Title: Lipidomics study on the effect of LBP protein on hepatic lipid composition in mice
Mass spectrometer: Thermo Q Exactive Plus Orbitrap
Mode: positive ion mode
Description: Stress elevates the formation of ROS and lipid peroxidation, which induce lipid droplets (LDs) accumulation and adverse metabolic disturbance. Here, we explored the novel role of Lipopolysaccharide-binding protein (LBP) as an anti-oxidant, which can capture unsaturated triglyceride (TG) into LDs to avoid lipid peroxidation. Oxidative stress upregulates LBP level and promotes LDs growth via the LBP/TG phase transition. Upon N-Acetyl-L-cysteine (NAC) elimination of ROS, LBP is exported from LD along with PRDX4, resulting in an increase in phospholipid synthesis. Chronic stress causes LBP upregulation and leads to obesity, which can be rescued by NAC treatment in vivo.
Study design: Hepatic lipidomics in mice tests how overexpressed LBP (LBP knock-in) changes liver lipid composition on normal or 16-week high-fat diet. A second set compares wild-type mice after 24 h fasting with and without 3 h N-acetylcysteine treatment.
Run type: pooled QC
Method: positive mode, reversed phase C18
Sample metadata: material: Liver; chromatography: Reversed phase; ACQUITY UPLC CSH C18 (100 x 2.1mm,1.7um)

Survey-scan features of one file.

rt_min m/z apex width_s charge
14.35 710.6286 4.3e6 12 1
14.35 968.8228 1.0e6 18 -
14.37 1392.2384 1.7e6 6 1
14.39 764.6733 1.6e7 8 1
14.39 741.5989 4.4e6 6 1
14.39 820.7373 3.5e6 6 1
14.39 806.7218 2.6e6 6 1
14.39 918.8075 2.3e6 13 1
14.39 1391.2362 1.2e6 9 -
14.39 909.7354 1.1e6 18 -
14.39 909.6370 8.8e5 13 -
14.42 958.7462 2.0e6 10 1
14.42 984.8159 1.1e6 9 1
14.42 945.8257 9.2e5 9 -
14.44 791.6933 4.8e6 9 1
14.44 767.6146 3.3e6 8 1
14.44 938.7218 2.9e6 11 1
14.44 880.7582 2.4e6 11 -
14.44 846.7534 2.3e6 9 1
14.44 832.7376 1.4e6 8 1
14.44 780.6694 1.1e6 6 1
14.44 885.7112 8.5e5 9 -
14.44 882.7598 8.4e5 6 -
14.46 934.8019 3.4e6 7 1
14.46 927.7019 1.3e6 5 1
14.46 948.8003 9.8e5 7 1
14.48 906.7741 9.2e6 14 1
14.48 964.7370 6.7e6 12 1
14.48 806.6863 5.1e6 6 1
14.48 911.7268 3.2e6 10 -
14.48 960.7609 2.0e6 9 1
14.48 893.6612 1.9e6 13 1
14.48 918.7338 1.3e6 13 -
14.50 862.6902 1.3e7 8 1
14.50 932.7889 5.5e6 16 1
14.50 836.6746 4.2e6 9 1
14.50 908.7312 1.8e6 19 -
14.50 884.7323 1.7e6 20 -
14.50 774.6590 1.7e6 20 -
14.50 881.7602 1.7e6 12 -
14.50 955.7762 1.3e6 21 -
14.50 824.6729 1.2e6 16 -
14.50 867.6465 1.1e6 5 -
14.52 936.7633 1.2e7 6 1
14.52 808.6998 3.0e6 9 1
14.52 894.7222 9.8e5 8 -
14.52 381.3508 8.7e5 6 -
14.53 855.6828 1.4e7 7 1
14.53 203.4111 1.2e7 5 -
14.53 839.6613 1.2e7 6 -
14.53 535.3773 9.9e6 7 1
14.53 713.5494 9.8e6 5 1
14.53 833.5826 9.5e6 7 1
14.53 603.4404 9.3e6 7 1
14.53 645.4874 8.7e6 7 1
14.53 467.3148 8.4e6 7 1
14.53 399.2521 7.0e6 5 1
14.53 577.4239 6.5e6 7 1
14.53 455.3148 6.2e6 5 1
14.53 441.2992 5.7e6 7 1
14.53 854.6878 5.2e6 7 -
14.53 868.7159 5.1e6 6 1
14.53 591.4403 5.0e6 5 1
14.53 659.5037 4.9e6 5 1
14.53 671.5033 4.7e6 7 1
14.53 523.3777 4.7e6 7 1
14.53 373.2365 3.5e6 7 1
14.53 331.1896 3.3e6 5 -
14.53 777.6168 3.3e6 5 1
14.53 763.6014 3.2e6 5 1
14.53 327.3038 3.2e6 5 -
14.53 237.1117 3.1e6 5 -
14.53 699.5331 2.7e6 7 1
14.53 507.3459 2.7e6 5 1
14.53 575.4078 2.6e6 5 -
14.53 481.3303 2.3e6 5 -
14.53 545.5072 2.2e6 5 -
14.53 599.5550 2.1e6 5 1
14.53 439.2832 2.0e6 5 -
14.53 589.4247 2.0e6 5 -
14.53 477.4445 2.0e6 5 -
14.53 409.3822 2.0e6 5 -
14.53 259.2415 2.0e6 5 -
14.53 453.2994 1.9e6 4 -
14.53 251.1275 1.9e6 4 -
14.53 245.2260 1.9e6 5 -
14.53 563.4084 1.8e6 5 -
14.53 427.2835 1.8e6 4 -
14.53 521.3616 1.8e6 5 -
14.53 319.1897 1.7e6 5 -
14.53 263.1272 1.7e6 6 -
14.53 1612.2270 1.7e6 5 1
14.53 495.3462 1.6e6 5 -
14.53 395.3667 1.6e6 5 -
14.53 685.5186 1.6e6 5 -
14.53 549.3932 1.6e6 7 -
14.53 210.1682 1.5e6 7 -
14.53 631.4717 1.3e6 4 -
14.53 313.2885 1.3e6 4 -
14.53 217.1949 1.0e6 4 -
